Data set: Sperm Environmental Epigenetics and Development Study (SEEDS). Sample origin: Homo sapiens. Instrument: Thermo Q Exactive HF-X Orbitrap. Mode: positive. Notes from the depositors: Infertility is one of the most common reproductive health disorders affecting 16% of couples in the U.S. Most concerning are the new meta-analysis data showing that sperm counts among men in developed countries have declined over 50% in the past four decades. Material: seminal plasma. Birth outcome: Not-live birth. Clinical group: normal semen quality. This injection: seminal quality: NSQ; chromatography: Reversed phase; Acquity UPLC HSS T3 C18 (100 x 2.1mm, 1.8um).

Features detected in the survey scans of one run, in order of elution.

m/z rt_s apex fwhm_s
331.1877 727 4.2e6 6
301.2160 728 1.3e7 5
337.2370 728 1.2e7 5
319.2266 728 1.1e7 5
484.3058 728 4.5e6 8
239.1252 730 1.6e6 8
329.1721 731 2.5e7 4
189.0910 731 1.3e7 4
265.2161 731 1.2e7 4
291.1953 731 7.6e6 4
91.0543 731 6.4e6 4
131.0856 731 4.8e6 4
145.1013 731 4.3e6 4
355.1878 731 4.2e6 5
129.0700 731 3.7e6 4
161.0961 731 3.7e6 4
117.0699 731 3.4e6 4
119.0857 731 2.5e6 4
203.1430 731 2.1e6 4
107.0492 731 1.9e6 5
161.1325 731 1.9e6 4
149.0962 731 1.8e6 4
159.1169 731 1.8e6 4
133.1013 731 1.7e6 5
225.1119 731 1.7e6 7
140.0683 731 1.6e6 7
109.0649 731 1.5e6 7
175.1118 731 1.5e6 4
93.0699 731 1.3e6 5
121.0649 731 1.3e6 7
411.1658 731 1.2e6 8
191.1067 731 1.1e6 5
219.1378 731 1.1e6 8
235.1683 731 9.1e5 12
281.1898 732 2.1e7 4
423.2052 732 1.7e7 4
349.2371 732 1.6e7 4
391.1790 732 1.6e7 4
271.2055 732 1.4e7 4
289.2160 732 1.3e7 4
245.1899 732 1.0e7 4
257.1898 732 8.8e6 4
397.1960 732 8.2e6 4
273.1847 732 6.8e6 4
388.1330 732 6.3e6 4
207.1016 732 5.3e6 4
227.1794 732 4.1e6 4
105.0699 732 3.7e6 4
275.2005 732 3.4e6 4
373.1984 732 3.4e6 5
203.1066 732 2.6e6 4
151.1119 732 2.6e6 5
94.0414 732 2.0e6 5
193.1200 732 1.6e6 5
357.2033 732 1.6e6 5
387.2140 732 1.4e6 5
107.0856 732 1.3e6 7
121.1013 732 1.2e6 7
167.1067 732 1.2e6 7
147.1169 732 1.2e6 5
135.1169 732 1.0e6 7
209.1536 734 2.4e6 5
427.2667 734 2.3e6 10
223.1671 734 1.2e6 15
482.2903 735 4.3e6 9
235.1307 735 1.7e6 6
291.1566 735 1.3e6 6
255.1566 737 1.0e7 6
263.0561 737 3.4e6 29
171.1380 737 1.3e6 10
391.2091 738 1.7e7 9
333.2059 738 1.2e7 6
331.1879 738 5.4e6 5
351.2164 738 3.8e6 6
315.1954 738 3.5e6 13
309.2056 738 2.2e6 6
407.1741 738 1.9e6 6
290.2689 740 1.3e7 4
297.1848 740 1.5e6 9
335.2215 741 2.5e7 6
353.2322 741 1.2e7 6
317.2111 741 8.9e6 6
299.2005 741 2.2e6 6
317.1360 741 1.8e6 5
200.2373 741 9.2e5 5
98.9842 743 1.8e7 7
327.0080 743 1.5e7 7
329.0050 743 1.4e7 7
352.9840 743 1.1e7 7
357.2036 743 5.7e6 5
331.0021 743 4.6e6 7
131.0106 743 3.1e6 7
291.2316 744 1.8e7 5
393.1947 744 1.4e7 5
277.2161 744 1.4e7 4
355.1878 744 1.2e7 5
425.2209 744 1.2e7 5
275.2005 744 9.8e6 7
289.2160 744 7.6e6 5
399.2117 744 6.7e6 4
